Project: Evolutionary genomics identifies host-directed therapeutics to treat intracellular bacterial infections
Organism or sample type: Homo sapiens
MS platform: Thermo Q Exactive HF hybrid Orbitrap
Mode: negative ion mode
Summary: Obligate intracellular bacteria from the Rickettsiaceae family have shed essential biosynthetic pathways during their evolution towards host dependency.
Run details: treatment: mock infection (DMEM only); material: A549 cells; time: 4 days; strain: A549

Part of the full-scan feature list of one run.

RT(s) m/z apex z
442 1131.764 2.4e5 1
442 969.661 2.3e5 -
442 669.581 2.2e5 -
442 1564.250 2.1e5 1
442 668.580 2.0e5 -
443 818.631 1.5e6 1
443 800.610 1.4e6 1
443 857.405 6.7e5 1
443 1590.267 5.6e5 1
443 862.596 5.0e5 1
443 951.696 4.5e5 -
443 854.432 4.1e5 1
443 922.661 3.6e5 -
443 840.416 3.1e5 -
443 797.651 3.0e5 -
443 353.200 2.8e5 -
443 821.634 2.6e5 -
443 700.502 1.8e5 -
443 301.789 5.6e5 -
443 622.579 4.8e5 -
443 924.675 3.2e5 -
443 779.394 2.4e5 -
443 416.022 2.1e5 -
443 619.583 2.1e5 -
443 1594.272 1.9e5 -
444 516.409 5.3e5 1
444 685.575 4.3e5 1
444 940.686 2.3e5 -
444 694.396 4.3e5 1
445 820.632 5.4e5 -
445 762.404 2.2e5 -
445 953.702 5.6e5 -
445 636.596 5.3e5 1
445 880.607 4.3e5 -
445 967.710 2.0e5 -
446 689.613 2.0e5 -
446 904.608 2.0e5 -
446 881.611 2.4e5 1
447 872.641 5.2e5 1
447 758.593 1.3e6 1
447 677.538 3.8e5 1
447 841.412 2.9e5 1
447 1196.790 2.2e5 1
448 644.600 1.0e6 1
448 691.555 1.0e6 -
448 894.706 4.2e5 1
448 301.792 3.9e5 -
448 824.421 3.7e5 1
448 838.437 3.5e5 1
448 720.617 3.4e5 -
448 897.681 3.2e5 -
448 860.644 2.3e5 -
448 1150.783 2.1e5 1
448 728.633 1.7e6 1
448 687.606 1.5e6 1
448 1210.806 8.4e5 1
448 941.697 7.7e5 1
448 683.581 6.4e5 -
448 804.583 6.1e5 1
448 732.579 2.6e5 -
448 762.626 2.4e5 -
448 783.612 6.7e5 1
448 824.664 5.2e5 -
448 785.649 4.6e5 1
448 928.686 4.2e5 -
448 776.398 3.5e5 1
448 863.671 3.4e5 -
448 702.617 3.0e5 1
448 835.651 2.7e5 1
448 223.028 2.7e5 -
448 745.612 2.2e5 -
448 866.591 2.2e5 1
448 239.060 1.9e5 -
449 870.664 9.1e5 -
449 732.625 1.9e5 -
450 694.600 3.4e5 -
450 737.608 2.1e5 -
450 904.681 2.0e5 -
450 711.591 1.7e6 1
450 871.663 8.0e5 -
450 684.571 6.9e5 -
450 888.668 4.9e5 -
450 648.594 4.8e5 1
450 966.688 1.9e5 -
451 1057.750 7.1e5 1
452 1084.768 4.8e5 1
452 914.687 3.8e5 1
452 826.627 3.4e5 -
452 848.639 1.7e6 1
452 955.691 3.5e5 -
452 926.651 2.6e5 -
452 885.438 2.1e5 -
452 830.605 2.1e5 1
453 732.544 2.3e5 1
453 1083.765 6.7e5 -
453 835.665 6.7e5 1
453 729.569 5.7e5 -
453 715.554 4.0e5 1
453 711.558 3.8e5 -
453 940.668 3.5e5 -
